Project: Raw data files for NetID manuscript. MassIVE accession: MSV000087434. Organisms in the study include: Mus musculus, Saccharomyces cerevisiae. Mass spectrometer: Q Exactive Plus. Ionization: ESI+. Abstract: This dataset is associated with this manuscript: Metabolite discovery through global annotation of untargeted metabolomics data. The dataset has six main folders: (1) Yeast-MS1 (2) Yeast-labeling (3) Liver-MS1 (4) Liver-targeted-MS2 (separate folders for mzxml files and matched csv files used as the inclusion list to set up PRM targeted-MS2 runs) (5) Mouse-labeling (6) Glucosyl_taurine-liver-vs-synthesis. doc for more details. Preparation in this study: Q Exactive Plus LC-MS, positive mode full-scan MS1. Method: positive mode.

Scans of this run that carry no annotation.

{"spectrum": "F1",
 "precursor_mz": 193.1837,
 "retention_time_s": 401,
 "mz": [170.082, 115.964, 133.975, 156.991, 116.972, 115.054, 91.054, 119.086, 105.070, 81.070, 95.086, 134.081, 148.962, 109.101, 178.078, 83.060, 107.086, 69.070, 67.054, 133.101, 122.071, 141.084, 102.956, 86.070, 93.070, 95.060, 79.054, 109.065, 135.080, 139.988, 123.073, 148.087, 132.967, 81.045, 137.096, 147.117],
 "relInt": [100, 83, 67, 32, 28, 23, 16, 13, 13, 12, 11, 10, 10, 10, 10, 9, 9, 9, 8, 8, 8, 8, 8, 8, 8, 7, 7, 7, 6, 6, 6, 5, 5, 5, 5, 5]}

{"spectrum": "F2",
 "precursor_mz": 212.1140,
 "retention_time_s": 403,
 "mz": [58.065, 91.054, 108.081, 95.086, 81.070, 130.123, 83.085, 69.070, 55.055, 67.054, 72.044, 57.070, 93.070, 123.080, 139.075, 179.889, 138.091, 166.086, 107.086, 110.060, 150.055, 94.065, 110.096, 72.081, 120.081, 152.107, 91.113, 153.066, 71.049, 79.054, 121.065, 111.080, 70.950, 185.082, 84.081, 96.081],
 "relInt": [100, 74, 63, 52, 49, 48, 47, 43, 36, 36, 34, 31, 29, 25, 22, 18, 18, 17, 17, 16, 16, 16, 16, 15, 15, 14, 14, 13, 13, 13, 12, 8, 8, 8, 8, 8]}

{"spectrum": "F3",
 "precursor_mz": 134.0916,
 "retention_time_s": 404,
 "mz": [81.070, 86.096, 87.074, 79.054, 106.065, 95.049, 107.060, 53.039, 80.049, 65.039, 93.045, 72.081, 87.082, 116.107, 105.045, 96.044, 90.091, 91.054, 70.949, 81.033, 98.096, 117.045, 88.058, 92.904, 91.041, 70.065, 128.925, 97.065, 78.034, 51.023, 58.065, 111.055, 111.044, 64.924],
 "relInt": [100, 90, 78, 74, 44, 40, 27, 26, 21, 20, 19, 17, 13, 12, 11, 8, 8, 5, 4, 4, 3, 3, 3, 3, 3, 3, 3, 2, 2, 2, 2, 2, 2, 2]}

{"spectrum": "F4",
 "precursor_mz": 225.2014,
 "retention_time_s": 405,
 "mz": [135.080, 180.102, 96.995, 95.086, 93.070, 152.107, 81.070, 69.070, 107.085, 109.101, 67.054, 137.096, 91.054, 163.075, 138.066, 83.086, 115.006, 121.065, 169.101, 125.071, 119.086, 55.054, 57.070, 120.011, 200.969, 83.060, 105.033, 92.058, 69.033, 218.979, 123.080, 61.040, 122.984, 143.118, 84.044, 79.054],
 "relInt": [100, 49, 47, 45, 37, 36, 34, 33, 32, 31, 31, 28, 28, 28, 27, 24, 24, 22, 21, 21, 20, 20, 20, 18, 17, 16, 15, 15, 15, 14, 14, 13, 13, 12, 12, 12]}

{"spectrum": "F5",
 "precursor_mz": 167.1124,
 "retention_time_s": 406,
 "mz": [81.045, 122.071, 139.098, 140.082, 150.055, 54.034, 59.061],
 "relInt": [100, 61, 51, 13, 1, 1, 1]}

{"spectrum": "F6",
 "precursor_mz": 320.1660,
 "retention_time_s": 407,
 "mz": [91.054, 76.094, 58.065, 199.107, 155.090, 169.125, 228.232, 154.114, 154.086, 59.068, 141.111, 69.070, 83.085, 181.097, 55.055, 139.095, 84.081, 57.070, 81.070, 109.065, 141.078, 183.174, 67.054, 92.058, 97.101, 126.092, 95.086, 137.060, 136.112],
 "relInt": [100, 34, 30, 17, 15, 9, 9, 6, 6, 6, 5, 4, 3, 2, 2, 2, 2, 2, 2, 2, 2, 1, 1, 1, 1, 1, 1, 1, 1]}

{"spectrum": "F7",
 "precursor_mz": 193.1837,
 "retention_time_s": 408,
 "mz": [115.964, 170.082, 133.975, 156.991, 116.972, 115.054, 91.054, 83.060, 81.070, 119.086, 178.078, 134.081, 95.085, 69.070, 95.060, 105.070, 109.101, 107.086, 93.070, 133.101, 86.070, 148.087, 139.988, 122.071, 79.054, 67.054, 102.956, 148.962, 147.117, 141.083, 123.080, 135.080, 100.077, 123.117, 124.087, 151.112],
 "relInt": [100, 84, 73, 34, 29, 19, 16, 14, 14, 14, 12, 12, 12, 11, 11, 10, 10, 10, 10, 9, 9, 9, 9, 9, 9, 8, 8, 8, 7, 7, 6, 6, 6, 6, 6, 5]}

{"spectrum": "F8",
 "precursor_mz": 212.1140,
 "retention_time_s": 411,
 "mz": [58.065, 91.054, 108.081, 81.070, 72.044, 95.086, 69.070, 55.055, 83.085, 67.054, 123.080, 130.123, 93.070, 179.890, 139.075, 97.065, 153.066, 91.113, 57.070, 166.086, 120.081, 72.081, 138.091, 57.034, 150.055, 88.076, 112.076, 105.070, 107.086, 109.101, 110.071, 152.107, 136.076, 124.112, 70.065, 109.065],
 "relInt": [100, 83, 79, 61, 53, 50, 45, 44, 43, 38, 37, 37, 28, 26, 22, 21, 20, 19, 18, 17, 17, 17, 17, 17, 16, 16, 16, 16, 15, 14, 14, 14, 12, 12, 9, 8]}

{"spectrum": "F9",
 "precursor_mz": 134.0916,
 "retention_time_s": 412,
 "mz": [81.070, 87.074, 86.096, 79.054, 106.065, 107.060, 95.049, 53.039, 93.045, 65.039, 80.049, 116.107, 96.044, 70.950, 72.081, 105.045, 59.060, 66.046, 91.054, 98.096, 86.066, 124.076, 59.068, 90.091, 107.086, 100.077, 111.055, 128.925, 125.071, 94.989, 123.148],
 "relInt": [100, 82, 78, 61, 52, 30, 29, 19, 19, 19, 17, 10, 8, 5, 5, 4, 4, 4, 4, 4, 3, 3, 3, 3, 3, 3, 3, 2, 2, 2, 2]}

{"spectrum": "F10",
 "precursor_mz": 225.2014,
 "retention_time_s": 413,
 "mz": [135.080, 96.995, 95.085, 180.102, 91.054, 109.101, 93.070, 107.086, 137.096, 83.085, 81.070, 163.075, 67.054, 120.011, 69.070, 169.101, 92.058, 55.055, 125.071, 152.107, 138.066, 105.070, 122.984, 119.085, 115.006, 109.065, 123.080, 100.112, 61.040, 55.018, 69.033, 105.033, 200.969, 57.070, 133.101, 155.106],
 "relInt": [100, 81, 67, 63, 56, 56, 51, 47, 44, 39, 38, 38, 37, 36, 34, 32, 29, 29, 28, 28, 27, 24, 22, 22, 21, 20, 20, 19, 19, 18, 18, 17, 16, 16, 16, 16]}

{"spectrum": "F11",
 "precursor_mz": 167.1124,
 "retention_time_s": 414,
 "mz": [81.045, 122.071, 139.098, 140.082, 54.034, 59.061],
 "relInt": [100, 60, 51, 13, 1, 1]}

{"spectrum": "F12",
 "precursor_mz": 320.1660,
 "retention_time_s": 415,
 "mz": [91.054, 58.065, 76.094, 199.107, 155.090, 228.232, 154.086, 59.068, 169.125, 69.070, 154.114, 84.081, 109.065, 83.086, 141.111, 81.070, 57.070, 88.076, 126.092, 136.112, 55.055, 92.058, 141.078, 181.097, 183.174, 212.237, 67.054, 272.286, 65.039, 93.070, 96.995, 139.095, 210.222, 226.035, 127.075, 109.101],
 "relInt": [100, 33, 32, 16, 13, 10, 5, 5, 5, 5, 4, 3, 2, 2, 2, 2, 2, 2, 2, 2, 1, 1, 1, 1, 1, 1, 1, 1, 1, 1, 1, 1, 1, 1, 1, 1]}

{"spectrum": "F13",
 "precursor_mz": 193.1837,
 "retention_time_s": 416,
 "mz": [115.964, 170.082, 133.975, 156.991, 72.081, 115.054, 116.972, 119.086, 107.085, 86.070, 134.081, 91.054, 81.070, 69.070, 83.060, 105.070, 95.085, 109.101, 102.956, 95.060, 135.080, 93.070, 67.054, 139.988, 133.101, 178.077, 147.117, 148.962, 109.065, 79.054, 150.066, 97.065, 123.117, 123.073, 134.096, 148.087],
 "relInt": [100, 97, 78, 39, 38, 31, 27, 23, 19, 18, 17, 17, 17, 16, 16, 16, 16, 16, 14, 14, 13, 12, 12, 11, 11, 11, 11, 10, 10, 8, 8, 8, 8, 8, 8, 8]}

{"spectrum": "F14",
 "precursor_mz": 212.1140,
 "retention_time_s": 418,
 "mz": [58.065, 108.081, 91.054, 81.070, 95.085, 67.054, 72.044, 69.070, 83.085, 93.070, 120.081, 55.055, 130.123, 150.055, 57.070, 107.085, 123.080, 166.086, 111.080, 121.065, 72.081, 79.054, 139.075, 167.070, 94.065, 110.096, 138.091, 109.101, 110.071, 124.112, 85.065, 152.107, 112.076, 84.081, 71.049, 136.076],
 "relInt": [100, 96, 76, 70, 69, 52, 48, 45, 42, 42, 39, 38, 36, 31, 30, 30, 25, 24, 22, 20, 19, 18, 18, 17, 17, 16, 16, 16, 15, 15, 14, 14, 14, 13, 13, 13]}

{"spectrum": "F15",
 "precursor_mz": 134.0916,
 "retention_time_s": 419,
 "mz": [81.070, 86.096, 87.074, 79.054, 106.065, 95.049, 107.060, 93.045, 80.049, 53.039, 65.039, 116.107, 72.081, 105.045, 106.073, 96.044, 116.072, 70.950, 66.046, 119.073, 86.066, 88.076, 90.091, 91.054, 116.080, 96.011, 100.077, 124.076, 103.975, 98.096, 116.053],
 "relInt": [100, 86, 85, 68, 52, 32, 31, 21, 21, 21, 18, 12, 11, 11, 10, 7, 4, 4, 3, 3, 3, 3, 3, 3, 3, 2, 2, 2, 2, 2, 2]}

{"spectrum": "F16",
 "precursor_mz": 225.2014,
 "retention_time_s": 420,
 "mz": [91.054, 135.080, 96.995, 109.101, 92.058, 95.085, 180.102, 93.070, 69.070, 107.086, 163.075, 81.070, 137.096, 169.101, 152.107, 119.086, 83.085, 67.054, 120.011, 123.080, 105.070, 55.055, 121.065, 115.006, 97.065, 155.107, 79.054, 84.044, 55.018, 138.066, 109.065, 122.984, 71.049, 133.101, 95.049, 57.070],
 "relInt": [100, 87, 75, 67, 55, 54, 51, 46, 45, 41, 40, 34, 34, 29, 27, 27, 26, 25, 24, 21, 21, 19, 18, 16, 16, 16, 16, 15, 14, 14, 14, 13, 13, 13, 13, 12]}

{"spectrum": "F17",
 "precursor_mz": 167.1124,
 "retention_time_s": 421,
 "mz": [81.045, 122.071, 139.098, 140.082, 54.034, 59.061],
 "relInt": [100, 63, 50, 12, 1, 1]}

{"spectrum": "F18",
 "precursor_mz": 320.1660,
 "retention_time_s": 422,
 "mz": [91.054, 76.094, 58.065, 199.107, 155.090, 59.068, 228.232, 154.086, 169.125, 88.076, 69.070, 154.114, 81.070, 57.070, 83.085, 272.285, 109.065, 55.055, 95.086, 141.111, 67.054, 84.081, 126.092, 56.050, 96.995, 137.060, 92.058, 93.070, 89.079, 109.101, 74.060, 212.237, 183.174, 107.086, 139.095, 141.079],
 "relInt": [100, 57, 34, 31, 24, 10, 10, 8, 6, 5, 5, 5, 4, 4, 3, 3, 3, 3, 2, 2, 2, 2, 2, 2, 2, 2, 2, 2, 2, 2, 1, 1, 1, 1, 1, 1]}

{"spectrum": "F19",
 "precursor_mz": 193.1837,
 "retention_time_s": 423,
 "mz": [170.082, 115.964, 133.975, 86.070, 119.086, 105.070, 91.054, 156.991, 107.085, 81.070, 116.972, 95.085, 115.054, 147.117, 93.070, 134.081, 133.101, 67.054, 72.081, 69.070, 123.080, 151.112, 83.060, 178.078, 109.065, 135.080, 86.060, 123.117, 109.101, 134.096, 100.077, 79.054, 97.065, 148.112, 124.087, 147.080],
 "relInt": [100, 70, 57, 34, 32, 29, 29, 27, 26, 26, 24, 23, 22, 21, 20, 20, 19, 18, 18, 17, 16, 14, 13, 13, 13, 13, 12, 12, 12, 12, 12, 11, 10, 9, 9, 8]}

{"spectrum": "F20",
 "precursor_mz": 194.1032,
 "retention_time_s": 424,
 "mz": [171.085, 148.112, 176.107, 166.086, 142.087, 95.085, 124.076, 135.044, 91.113, 96.062, 91.054, 67.054, 93.070, 194.101, 134.096, 124.039, 148.076, 149.060, 87.074, 123.080, 110.060, 121.065, 58.065, 138.091, 176.070, 136.076, 81.070, 153.074, 150.091, 76.094, 91.049, 110.096, 120.081, 138.055, 107.085],
 "relInt": [100, 21, 14, 10, 9, 9, 8, 6, 5, 5, 4, 3, 3, 3, 2, 2, 2, 2, 2, 2, 2, 2, 2, 2, 2, 2, 2, 1, 1, 1, 1, 1, 1, 1, 1]}

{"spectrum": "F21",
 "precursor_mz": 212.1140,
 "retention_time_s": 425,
 "mz": [89.024, 106.051, 106.068, 120.030, 59.060, 61.002, 91.113, 69.070, 78.028, 90.000, 91.054, 83.085, 81.070, 93.070, 78.046, 58.065, 67.054, 108.081, 55.055, 95.085, 107.085, 72.063, 76.030, 91.032, 78.036, 91.040, 88.058, 57.070, 150.055, 149.028, 79.054, 139.095, 97.065, 77.070, 84.044, 149.132],
 "relInt": [100, 80, 32, 19, 13, 12, 8, 6, 6, 6, 5, 5, 5, 3, 3, 3, 3, 3, 3, 3, 3, 3, 2, 2, 2, 2, 2, 2, 2, 2, 2, 2, 1, 1, 1, 1]}

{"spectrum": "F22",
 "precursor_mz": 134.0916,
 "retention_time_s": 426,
 "mz": [86.096, 87.074, 81.070, 79.054, 106.065, 107.060, 87.054, 87.082, 95.049, 80.049, 93.045, 53.039, 65.039, 58.995, 87.017, 116.107, 59.068, 72.081, 61.011, 96.044, 86.066, 98.096, 58.028, 88.058, 60.044, 91.054, 59.060, 70.950, 100.077, 105.045, 90.009, 125.071, 119.073, 105.092],
 "relInt": [100, 76, 59, 48, 43, 41, 38, 26, 22, 21, 19, 18, 14, 13, 12, 11, 9, 7, 7, 6, 6, 5, 5, 5, 5, 3, 3, 3, 2, 2, 2, 2, 2, 2]}

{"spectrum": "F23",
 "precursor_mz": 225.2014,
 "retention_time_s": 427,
 "mz": [135.080, 180.102, 163.075, 93.070, 95.085, 152.107, 91.113, 107.085, 137.096, 109.101, 91.054, 74.079, 76.094, 121.065, 161.115, 69.070, 119.086, 138.066, 67.054, 75.091, 83.085, 74.087, 81.070, 189.110, 77.070, 92.058, 123.080, 55.018, 105.070, 79.054, 55.055, 162.091, 109.065, 125.071, 151.095, 56.050],
 "relInt": [100, 59, 44, 44, 35, 32, 31, 28, 24, 24, 24, 23, 23, 19, 16, 15, 15, 15, 14, 14, 13, 13, 13, 13, 12, 12, 12, 11, 11, 11, 10, 9, 9, 9, 8, 8]}

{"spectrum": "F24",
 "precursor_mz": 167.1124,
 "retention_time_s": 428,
 "mz": [81.045, 122.071, 139.098, 140.082, 150.055, 124.087, 149.071, 54.034, 59.061],
 "relInt": [100, 61, 51, 14, 2, 2, 1, 1, 1]}

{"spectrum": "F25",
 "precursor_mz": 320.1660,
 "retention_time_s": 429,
 "mz": [91.054, 154.086, 58.065, 76.094, 109.065, 81.070, 155.090, 199.107, 69.070, 320.170, 228.232, 96.995, 126.091, 137.060, 84.081, 83.086, 93.070, 88.076, 57.070, 59.068, 95.085, 169.125, 256.046, 120.011, 127.075, 303.055, 55.055, 80.049, 154.122, 67.054, 141.078, 136.112, 111.044, 72.081, 154.114, 109.101],
 "relInt": [100, 47, 39, 27, 18, 14, 11, 11, 10, 9, 9, 9, 9, 9, 8, 7, 7, 6, 6, 6, 5, 4, 4, 4, 4, 4, 4, 4, 3, 3, 3, 3, 3, 3, 3, 3]}

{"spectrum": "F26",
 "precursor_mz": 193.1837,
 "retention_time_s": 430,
 "mz": [134.081, 69.070, 115.964, 133.975, 148.076, 86.070, 72.081, 119.086, 164.070, 97.065, 81.070, 96.995, 116.071, 91.054, 165.079, 107.086, 115.054, 105.070, 91.113, 95.085, 83.060, 79.054, 93.070, 133.101, 175.042, 109.101, 95.060, 67.054, 116.972, 156.991, 72.044, 147.117, 176.107, 148.087, 123.080, 104.071],
 "relInt": [100, 62, 53, 39, 37, 37, 34, 29, 28, 28, 27, 26, 26, 25, 23, 23, 22, 22, 21, 19, 19, 18, 18, 17, 17, 17, 16, 16, 16, 15, 15, 15, 15, 14, 14, 14]}

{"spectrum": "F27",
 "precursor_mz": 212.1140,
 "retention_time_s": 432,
 "mz": [89.024, 106.051, 106.068, 120.030, 59.060, 61.002, 90.000, 78.028, 78.046, 72.063, 76.030, 91.032, 88.058, 78.036, 91.040, 149.028, 77.070],
 "relInt": [100, 80, 32, 20, 14, 13, 6, 5, 3, 2, 2, 2, 2, 2, 2, 2, 1]}

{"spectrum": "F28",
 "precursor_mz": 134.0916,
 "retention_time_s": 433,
 "mz": [87.054, 86.096, 87.082, 107.060, 81.070, 87.074, 80.049, 79.054, 93.045, 106.065, 59.068, 60.044, 116.107, 56.041, 72.081, 116.072, 95.049, 86.066, 53.039, 65.039, 105.092, 88.058, 66.034, 117.045, 98.096, 58.995],
 "relInt": [100, 53, 33, 28, 28, 24, 17, 13, 13, 12, 11, 7, 6, 5, 5, 5, 5, 4, 4, 3, 3, 3, 2, 2, 2, 2]}

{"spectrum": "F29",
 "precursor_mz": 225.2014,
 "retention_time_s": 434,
 "mz": [135.080, 125.071, 76.094, 180.102, 75.091, 93.070, 95.085, 152.107, 74.087, 84.081, 107.085, 109.101, 96.995, 91.054, 138.066, 163.075, 83.086, 69.070, 137.096, 81.070, 55.055, 56.050, 86.060, 105.070, 67.054, 161.115, 97.995, 104.071, 121.065, 119.086, 84.044, 59.061, 124.087, 92.058, 74.078, 100.112],
 "relInt": [100, 74, 74, 66, 64, 62, 49, 48, 48, 46, 45, 45, 40, 39, 38, 37, 35, 34, 33, 31, 30, 30, 28, 25, 25, 25, 24, 24, 23, 23, 23, 23, 22, 21, 21, 21]}

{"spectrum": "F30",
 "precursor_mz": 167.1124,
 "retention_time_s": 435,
 "mz": [81.045, 122.071, 139.098, 150.055, 140.082, 149.071, 61.002, 120.030, 94.065, 90.000, 121.076, 124.087, 107.085, 67.054, 93.070, 107.060, 80.049, 149.023, 79.054, 91.032, 54.034, 121.065, 97.065, 81.070, 121.101, 125.071, 59.061, 109.065, 69.045],
 "relInt": [100, 60, 49, 17, 13, 8, 8, 4, 4, 4, 3, 2, 2, 2, 2, 1, 1, 1, 1, 1, 1, 1, 1, 1, 1, 1, 1, 1, 1]}

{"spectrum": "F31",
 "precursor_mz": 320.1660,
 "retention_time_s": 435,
 "mz": [91.054, 154.086, 58.065, 109.065, 168.122, 81.070, 137.060, 83.086, 96.995, 140.107, 69.070, 84.081, 126.091, 93.070, 141.078, 141.111, 169.125, 88.076, 120.011, 228.232, 182.081, 136.076, 320.170, 55.055, 139.095, 127.075, 155.090, 256.046, 108.081, 187.042, 180.094, 155.070, 116.071, 109.101, 107.086, 59.060],
 "relInt": [100, 89, 36, 33, 23, 18, 15, 14, 14, 13, 13, 11, 11, 11, 11, 10, 9, 8, 8, 8, 7, 7, 7, 6, 6, 4, 4, 4, 3, 3, 3, 3, 3, 3, 3, 3]}

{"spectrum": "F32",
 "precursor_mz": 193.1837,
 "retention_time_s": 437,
 "mz": [134.081, 72.081, 115.964, 133.975, 83.060, 156.991, 116.071, 69.070, 95.060, 122.071, 137.107, 91.054, 148.087, 107.085, 116.972, 105.070, 119.086, 93.070, 109.101, 95.086, 72.044, 115.054, 133.101, 86.060, 81.070, 81.045, 148.076, 86.070, 147.117, 67.054, 108.081, 88.076, 79.054, 97.065, 109.065, 104.071],
 "relInt": [100, 78, 63, 54, 43, 31, 30, 26, 26, 25, 23, 22, 21, 20, 20, 20, 20, 19, 17, 17, 16, 16, 16, 16, 16, 16, 14, 14, 14, 14, 12, 12, 12, 12, 12, 11]}

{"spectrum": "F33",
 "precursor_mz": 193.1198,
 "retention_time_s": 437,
 "mz": [134.081, 72.081, 115.964, 83.060, 133.975, 137.107, 122.071, 95.060, 156.991, 69.070, 91.054, 116.071, 119.086, 107.086, 105.070, 95.086, 81.070, 148.087, 116.972, 111.055, 93.070, 88.076, 97.065, 108.081, 115.054, 111.092, 165.113, 147.117, 136.112, 86.060, 134.096, 109.101, 86.070, 84.044, 81.045, 96.995],
 "relInt": [100, 85, 73, 51, 44, 31, 29, 27, 26, 25, 24, 23, 22, 22, 19, 19, 19, 17, 16, 15, 15, 15, 15, 15, 15, 15, 14, 14, 14, 13, 13, 13, 13, 12, 12, 12]}

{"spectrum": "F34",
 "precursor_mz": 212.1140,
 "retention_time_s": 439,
 "mz": [89.024, 106.051, 106.068, 120.030, 59.060, 61.002, 78.028, 90.000, 78.046, 72.063, 88.058, 91.032, 78.036, 76.030, 91.040, 149.028, 108.081, 77.070, 117.056],
 "relInt": [100, 82, 33, 20, 13, 12, 6, 5, 3, 3, 3, 2, 2, 2, 2, 2, 1, 1, 1]}

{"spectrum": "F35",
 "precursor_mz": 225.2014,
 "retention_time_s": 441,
 "mz": [125.071, 84.081, 135.080, 81.070, 208.095, 91.054, 122.984, 69.070, 109.101, 138.066, 84.044, 96.995, 67.054, 55.055, 83.060, 95.085, 91.113, 100.112, 124.087, 104.071, 180.102, 137.096, 95.060, 107.086, 74.079, 143.118, 161.115, 83.085, 105.033, 58.065, 59.061, 93.070, 121.101, 57.070, 86.060, 140.991],
 "relInt": [100, 66, 37, 36, 34, 33, 31, 30, 29, 29, 27, 26, 25, 24, 24, 23, 23, 22, 21, 20, 20, 19, 19, 18, 17, 17, 17, 17, 16, 16, 16, 15, 15, 10, 10, 9]}

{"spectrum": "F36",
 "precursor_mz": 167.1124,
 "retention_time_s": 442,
 "mz": [81.045, 122.071, 139.098, 150.055, 149.071, 140.082, 122.060, 94.065, 121.076, 61.002, 107.086, 167.110, 75.017, 124.087, 67.054, 93.070, 81.070, 59.060, 109.065, 125.071, 76.021, 120.066, 107.060, 80.049, 58.056, 90.000, 79.054, 121.101, 125.090, 120.030, 69.045, 73.075, 126.128, 97.065, 149.023, 84.081],
 "relInt": [100, 57, 50, 35, 16, 14, 12, 8, 7, 7, 5, 5, 5, 4, 4, 4, 3, 3, 3, 3, 3, 3, 3, 3, 3, 3, 3, 3, 3, 3, 3, 2, 2, 2, 2, 2]}

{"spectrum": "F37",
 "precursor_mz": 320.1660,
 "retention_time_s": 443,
 "mz": [154.086, 91.054, 109.065, 58.065, 141.078, 81.070, 168.122, 83.085, 128.953, 137.060, 96.995, 169.125, 69.070, 126.091, 140.108, 182.081, 93.070, 120.011, 55.055, 84.081, 127.075, 141.111, 96.081, 320.170, 88.076, 95.086, 228.232, 108.081, 138.993, 272.286, 136.076, 70.953, 124.076, 56.050, 85.065, 256.046],
 "relInt": [100, 67, 40, 26, 24, 22, 20, 20, 18, 13, 13, 12, 12, 12, 11, 10, 10, 6, 6, 6, 6, 5, 5, 5, 5, 5, 5, 4, 4, 4, 4, 3, 3, 3, 3, 3]}

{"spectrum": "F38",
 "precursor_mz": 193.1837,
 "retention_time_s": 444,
 "mz": [134.081, 115.964, 137.107, 83.060, 133.975, 72.081, 95.060, 122.071, 156.991, 116.972, 119.085, 120.081, 148.087, 107.086, 91.054, 88.076, 69.070, 67.054, 81.070, 105.070, 111.055, 136.100, 133.101, 81.045, 57.070, 72.044, 93.070, 108.081, 111.092, 95.086, 134.096, 148.051, 136.112, 110.071, 148.962, 135.080],
 "relInt": [100, 92, 89, 83, 76, 52, 47, 42, 41, 36, 32, 31, 29, 28, 27, 26, 23, 22, 22, 22, 22, 21, 21, 21, 20, 20, 20, 19, 19, 18, 17, 17, 17, 17, 17, 16]}

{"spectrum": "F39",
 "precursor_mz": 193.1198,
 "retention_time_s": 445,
 "mz": [137.107, 133.975, 134.081, 115.964, 83.060, 72.081, 95.060, 122.071, 120.081, 156.991, 136.099, 148.087, 69.070, 116.972, 107.085, 111.055, 81.070, 105.070, 72.044, 91.054, 116.070, 111.092, 119.086, 134.096, 81.045, 136.112, 115.054, 88.076, 67.054, 93.070, 176.143, 176.107, 134.060, 123.080, 107.060, 108.081],
 "relInt": [100, 89, 87, 86, 75, 61, 41, 37, 37, 32, 28, 28, 27, 26, 23, 21, 20, 19, 19, 18, 18, 18, 18, 18, 18, 17, 17, 17, 16, 16, 15, 15, 14, 14, 13, 13]}

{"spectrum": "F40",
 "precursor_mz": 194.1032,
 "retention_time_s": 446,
 "mz": [135.044, 58.065, 148.112, 87.074, 107.049, 176.107, 138.993, 152.107, 122.071, 176.070, 95.060, 149.060, 95.086, 166.086, 162.009, 121.059, 134.096, 56.050, 121.089, 136.076, 91.054, 93.070, 102.055, 138.091, 108.056, 70.065, 145.078, 132.075, 81.045, 118.032, 72.081, 107.060, 67.054, 121.065, 69.045, 148.076],
 "relInt": [100, 24, 21, 14, 13, 12, 10, 7, 7, 7, 6, 6, 5, 4, 3, 3, 3, 3, 3, 3, 3, 2, 2, 2, 2, 2, 2, 2, 2, 2, 2, 2, 2, 2, 2, 2]}
